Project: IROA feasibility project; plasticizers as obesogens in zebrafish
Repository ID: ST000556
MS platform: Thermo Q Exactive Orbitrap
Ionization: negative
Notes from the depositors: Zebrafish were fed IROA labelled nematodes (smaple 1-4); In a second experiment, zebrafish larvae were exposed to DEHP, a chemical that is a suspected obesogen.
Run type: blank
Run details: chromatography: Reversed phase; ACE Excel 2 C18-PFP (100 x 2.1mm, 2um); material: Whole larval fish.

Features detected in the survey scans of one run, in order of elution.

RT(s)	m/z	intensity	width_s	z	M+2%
36	326.756	7.1e4	2	-	-
36	324.757	5.9e4	2	-	-
36	346.887	5.9e4	2	-	-
36	524.862	5.1e4	2	-	-
36	136.932	5.0e4	3	-	-
36	186.878	4.3e4	3	-	-
36	173.831	4.0e4	3	-	-
36	252.946	4.0e4	3	-	-
36	332.888	3.5e4	2	1	92
36	216.809	3.3e4	2	-	-
36	458.834	3.2e4	2	-	-
36	322.760	3.0e4	2	-	-
36	292.946	2.9e4	2	-	-
36	93.008	2.8e4	4	-	-
36	324.849	2.7e4	2	-	-
36	336.784	2.4e4	2	-	-
36	328.862	2.2e4	2	-	-
36	320.887	2.0e4	1	-	-
36	134.988	1.9e4	4	-	-
36	432.855	1.9e4	1	-	-
36	460.832	1.9e4	2	-	-
36	217.810	1.9e4	2	-	-
36	210.950	1.7e4	2	-	-
36	198.923	1.8e5	3	-	-
36	166.924	8.8e4	3	-	-
36	150.962	8.2e4	3	-	-
36	112.940	6.8e4	3	-	-
36	160.976	6.5e4	3	-	-
36	204.957	6.2e4	4	-	-
36	132.868	4.6e4	2	-	-
36	114.939	4.5e4	2	-	-
36	326.865	3.9e4	2	-	-
36	226.927	3.8e4	3	-	-
36	230.955	3.5e4	3	-	-
36	286.920	2.9e4	2	-	-
36	431.791	2.7e4	1	-	-
36	334.787	2.2e4	2	-	-
36	261.951	2.1e4	1	-	-
36	246.959	1.8e4	2	-	-
37	314.335	1.8e5	2	-	-
37	136.872	1.3e5	2	-	-
37	180.862	1.1e5	2	-	-
37	134.875	1.1e5	2	-	-
37	198.904	9.8e4	3	1	72
37	182.860	7.0e4	2	-	-
37	370.807	6.5e4	1	-	-
37	318.832	5.6e4	1	-	-
37	345.299	4.9e4	1	-	-
37	144.904	4.1e4	2	-	-
37	144.945	3.9e4	3	-	-
37	366.815	3.2e4	1	-	-
37	130.966	2.6e4	3	-	-
37	348.819	2.6e4	1	2	-
37	502.859	1.7e4	2	-	-
37	270.854	1.7e4	1	-	-
37	418.904	1.8e5	3	1	-
37	269.854	1.7e5	1	-	-
37	366.297	1.0e5	1	-	-
37	284.918	9.4e4	3	-	-
37	372.902	8.8e4	2	-	-
37	351.821	7.8e4	1	-	-
37	299.367	6.6e4	1	-	-
37	328.908	6.4e4	3	-	-
37	391.805	5.9e4	1	-	-
37	278.861	4.3e4	1	-	-
37	330.923	4.3e4	2	-	-
37	375.303	4.1e4	1	-	-
37	313.844	4.0e4	2	-	-
37	352.874	3.9e4	3	-	-
37	188.894	3.4e4	2	-	-
37	370.885	3.2e4	3	-	-
37	354.871	3.2e4	1	-	-
37	329.825	3.2e4	1	-	-
37	360.828	3.1e4	1	-	-
37	190.891	2.9e4	3	-	-
37	269.362	2.7e4	2	-	-
37	406.283	2.7e4	1	-	-
37	297.833	2.4e4	1	-	-
37	331.324	2.4e4	1	-	-
37	356.837	2.1e4	1	-	-
37	356.869	2.0e4	1	-	-
37	234.912	1.9e4	1	-	-
37	192.889	1.9e4	1	-	-
37	148.899	1.8e4	1	-	-
37	161.867	1.7e4	1	-	-
37	368.870	1.6e4	2	-	-
37	440.887	1.0e5	1	-	-
37	310.849	9.0e4	1	-	-
37	146.946	8.6e4	1	-	-
37	374.887	6.3e4	1	-	-
37	229.872	5.2e4	1	-	-
37	286.934	5.2e4	1	-	-
37	530.881	5.1e4	1	-	-
37	330.327	4.7e4	2	-	-
37	341.814	4.4e4	1	-	-
37	154.974	4.2e4	3	-	-
37	325.327	4.1e4	1	-	-
37	232.915	4.1e4	3	-	-
37	123.902	3.2e4	2	-	-
37	238.912	3.1e4	1	-	-
